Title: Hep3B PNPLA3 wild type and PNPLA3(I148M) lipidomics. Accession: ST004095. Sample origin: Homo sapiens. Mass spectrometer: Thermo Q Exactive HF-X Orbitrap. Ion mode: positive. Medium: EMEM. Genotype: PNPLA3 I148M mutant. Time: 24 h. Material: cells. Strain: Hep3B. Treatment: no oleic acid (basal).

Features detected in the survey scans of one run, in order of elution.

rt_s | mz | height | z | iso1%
642 | 214.4949 | 2.6e6 | - | -
642 | 774.5267 | 2.0e6 | - | -
642 | 703.9164 | 1.8e6 | - | -
642 | 563.5038 | 1.5e6 | - | -
643 | 667.6139 | 5.9e6 | 1 | 51
643 | 661.5283 | 5.4e6 | 1 | 35
643 | 778.5360 | 4.8e6 | - | -
643 | 776.5799 | 3.2e6 | 1 | 52
643 | 850.6040 | 2.2e6 | - | -
643 | 1532.1219 | 1.6e6 | - | -
643 | 836.5440 | 1.3e6 | - | -
643 | 201.8942 | 8.1e5 | - | -
643 | 657.5940 | 7.0e5 | - | -
644 | 665.6551 | 5.7e6 | 1 | 55
644 | 844.5257 | 4.4e6 | 1 | 68
644 | 908.6167 | 4.2e6 | 1 | 65
644 | 799.9186 | 3.7e6 | - | -
644 | 702.6521 | 3.4e6 | - | -
644 | 1588.1288 | 2.3e6 | 1 | 78
644 | 729.6598 | 2.2e6 | - | -
644 | 800.9089 | 2.0e6 | - | -
644 | 814.3205 | 1.8e6 | - | -
644 | 745.6558 | 1.8e6 | - | -
644 | 1550.1179 | 1.6e6 | 1 | 101
644 | 1576.1291 | 1.5e6 | - | -
644 | 558.4853 | 1.5e6 | - | -
644 | 1536.0960 | 1.3e6 | 1 | 136
644 | 816.5476 | 1.2e6 | - | -
644 | 693.5259 | 1.0e6 | - | -
644 | 201.8895 | 1.0e6 | - | -
645 | 813.3016 | 3.7e6 | - | -
645 | 804.5507 | 3.4e6 | - | -
645 | 1562.1178 | 2.4e6 | 1 | 109
645 | 792.5487 | 1.8e6 | - | -
645 | 201.6384 | 1.5e6 | - | -
645 | 201.6438 | 1.2e6 | - | -
646 | 1638.1481 | 2.4e6 | 1 | 116
646 | 811.5851 | 8.2e5 | - | -
646 | 384.3256 | 6.8e5 | - | -
647 | 798.5291 | 3.2e6 | 1 | 67
647 | 761.6315 | 2.6e6 | - | -
647 | 1409.1053 | 2.3e6 | 1 | 86
647 | 745.4974 | 1.8e6 | - | -
647 | 1462.0829 | 1.7e6 | 1 | 70
647 | 818.5916 | 8.0e5 | - | -
648 | 854.5663 | 6.7e6 | 1 | 46
649 | 737.6398 | 5.5e6 | - | -
649 | 858.5991 | 4.9e6 | 1 | 84
649 | 214.4908 | 2.3e6 | - | -
650 | 760.6288 | 4.0e6 | - | -
650 | 706.1931 | 1.6e6 | - | -
650 | 712.5451 | 1.4e6 | - | -
651 | 722.5524 | 2.9e6 | 1 | 47
651 | 706.8931 | 1.5e6 | - | -
651 | 723.5994 | 1.5e6 | - | -
651 | 1424.0667 | 1.0e6 | - | -
652 | 1538.1151 | 7.0e6 | 1 | 107
652 | 701.0837 | 4.5e6 | - | -
652 | 712.0565 | 4.4e6 | - | -
652 | 702.0736 | 1.9e6 | - | -
652 | 713.0721 | 1.7e6 | - | -
652 | 836.5977 | 1.2e6 | - | -
653 | 744.4964 | 4.1e6 | - | -
653 | 1489.1002 | 2.3e6 | - | -
653 | 706.6517 | 1.4e6 | - | -
653 | 657.5914 | 6.8e5 | - | -
654 | 601.5183 | 4.0e6 | - | -
654 | 1570.0810 | 3.2e6 | 1 | 102
654 | 758.3828 | 1.4e6 | - | -
654 | 683.6087 | 1.3e6 | - | -
654 | 866.5674 | 1.2e6 | - | -
654 | 706.5938 | 6.8e6 | - | -
654 | 786.5009 | 6.5e6 | 1 | 45
654 | 878.5733 | 4.0e6 | 1 | 59
654 | 1596.1003 | 2.7e6 | 1 | 93
654 | 770.7367 | 1.7e6 | - | -
654 | 1546.0802 | 1.6e6 | - | -
654 | 824.5430 | 1.4e6 | - | -
654 | 628.4986 | 7.5e5 | - | -
655 | 520.5086 | 3.7e6 | - | -
655 | 904.5889 | 3.3e6 | - | -
655 | 628.5386 | 1.7e6 | - | -
656 | 1554.0527 | 6.1e6 | 1 | 85
656 | 774.5275 | 1.3e6 | - | -
657 | 1435.1194 | 1.3e6 | - | -
658 | 649.5186 | 6.9e6 | 1 | 45
658 | 627.5339 | 2.5e6 | - | -
659 | 732.1970 | 2.9e6 | 1 | 58
659 | 732.9263 | 2.8e6 | 1 | 53
659 | 664.4916 | 1.4e6 | - | -
660 | 770.5070 | 2.8e6 | - | -
660 | 812.5193 | 2.3e6 | - | -
660 | 1436.1251 | 1.8e6 | - | -
661 | 1580.0692 | 2.8e6 | 1 | 98
661 | 1548.1007 | 2.6e6 | - | -
661 | 1486.0780 | 2.0e6 | - | -
662 | 726.7915 | 6.9e6 | - | -
662 | 739.3974 | 3.1e6 | - | -
662 | 732.6965 | 2.7e6 | 2 | 63
662 | 738.3829 | 6.2e6 | - | -
662 | 732.6523 | 5.3e6 | - | -
662 | 1643.1114 | 2.6e6 | 1 | 136
662 | 732.4112 | 2.3e6 | - | -
662 | 743.5405 | 2.1e6 | - | -
663 | 911.5651 | 6.6e6 | 1 | 66
663 | 722.5105 | 4.8e6 | 1 | 41
663 | 1572.1016 | 4.4e6 | 1 | 144
663 | 214.4922 | 3.8e6 | - | -
663 | 727.7852 | 3.4e6 | - | -
663 | 1488.0960 | 3.0e6 | - | -
663 | 1694.1306 | 1.8e6 | - | -
663 | 1501.0962 | 1.2e6 | - | -
664 | 732.3900 | 2.5e6 | - | -
664 | 1134.8259 | 2.4e6 | - | -
664 | 1536.0990 | 1.9e6 | 1 | 96
665 | 796.5833 | 6.9e6 | 1 | 52
665 | 758.6498 | 3.9e6 | - | -
665 | 777.2015 | 2.0e6 | - | -
665 | 782.7492 | 1.9e6 | - | -
665 | 302.7884 | 1.7e6 | - | -
666 | 786.5793 | 6.8e6 | - | -
666 | 782.1763 | 2.1e6 | - | -
667 | 748.5254 | 3.8e6 | - | -
667 | 1538.6126 | 2.1e6 | - | -
667 | 760.5352 | 1.7e6 | - | -
667 | 1159.8298 | 1.6e6 | - | -
667 | 1515.0062 | 1.4e6 | - | -
668 | 854.5751 | 6.8e6 | - | -
668 | 884.6145 | 6.4e6 | 1 | 61
668 | 783.5041 | 4.1e6 | - | -
668 | 214.4894 | 3.4e6 | - | -
668 | 732.4318 | 3.1e6 | - | -
668 | 1620.1125 | 1.8e6 | - | -
668 | 214.4959 | 1.7e6 | - | -
669 | 1590.1481 | 6.9e6 | - | -
669 | 776.2077 | 4.8e6 | - | -
669 | 789.0099 | 4.4e6 | 1 | 47
670 | 549.4871 | 5.4e6 | - | -
670 | 1422.0523 | 4.5e6 | 1 | 81
670 | 855.5763 | 3.1e6 | - | -
670 | 732.7188 | 2.1e6 | - | -
670 | 1526.1060 | 2.1e6 | - | -
670 | 1595.1094 | 2.1e6 | 1 | 97
670 | 831.5705 | 2.0e6 | - | -
670 | 717.5870 | 1.6e6 | - | -
671 | 550.4912 | 3.3e6 | - | -
672 | 863.5615 | 4.2e6 | 1 | 50
672 | 614.4834 | 1.0e6 | - | -
673 | 1569.0888 | 2.9e6 | 1 | 72
673 | 1619.1072 | 2.3e6 | - | -
673 | 732.4104 | 1.9e6 | - | -
673 | 862.5573 | 1.6e6 | - | -
674 | 1448.0675 | 3.4e6 | 1 | 91
674 | 808.4956 | 3.2e6 | - | -
674 | 1616.1631 | 2.0e6 | 1 | 96
674 | 821.5858 | 1.7e6 | - | -
674 | 202.1426 | 1.2e6 | - | -
675 | 830.5674 | 4.0e6 | - | -
675 | 808.6557 | 2.2e6 | - | -
675 | 792.5870 | 1.4e6 | - | -
676 | 651.5347 | 5.6e6 | 1 | 49
676 | 1576.0526 | 4.6e6 | 1 | 121
676 | 815.3454 | 1.3e6 | - | -
676 | 748.5482 | 1.2e6 | - | -
676 | 1522.0835 | 6.6e6 | 1 | 88
676 | 842.5692 | 4.8e6 | 1 | 61
676 | 1430.0216 | 1.3e6 | - | -
677 | 575.5029 | 5.1e6 | 1 | 47
677 | 1456.0362 | 4.1e6 | 1 | 102
677 | 524.5034 | 1.7e6 | - | -
677 | 1602.0711 | 1.5e6 | - | -
678 | 506.4934 | 2.6e6 | - | -
678 | 719.5332 | 1.7e6 | - | -
679 | 1475.0827 | 3.6e6 | - | -
680 | 1503.0413 | 3.2e6 | - | -
680 | 788.5167 | 2.3e6 | - | -
680 | 1574.1152 | 1.6e6 | 1 | 118
681 | 551.5032 | 3.8e6 | 1 | 41
681 | 1603.0777 | 2.1e6 | - | -
681 | 682.6532 | 1.4e6 | - | -
682 | 1627.0783 | 5.9e6 | 1 | 114
683 | 1619.1102 | 2.8e6 | 1 | 62
683 | 1649.0862 | 2.2e6 | 1 | 92
683 | 778.5374 | 2.4e6 | - | -
683 | 341.3048 | 2.2e6 | - | -
683 | 1669.1244 | 1.4e6 | - | -
683 | 716.5537 | 1.3e6 | - | -
684 | 1774.1235 | 2.4e6 | 1 | 137
684 | 628.5685 | 1.5e6 | - | -
684 | 302.7904 | 1.4e6 | - | -
684 | 361.2733 | 1.3e6 | - | -
685 | 909.5448 | 4.8e6 | 1 | 68
685 | 759.6352 | 4.0e6 | - | -
685 | 1519.1408 | 3.3e6 | - | -
685 | 758.9442 | 1.9e6 | - | -
685 | 583.3234 | 1.5e6 | - | -
685 | 760.3757 | 1.1e6 | - | -
686 | 736.5850 | 1.7e6 | - | -
687 | 1550.1128 | 4.8e6 | 1 | 92
687 | 1529.0618 | 1.9e6 | - | -
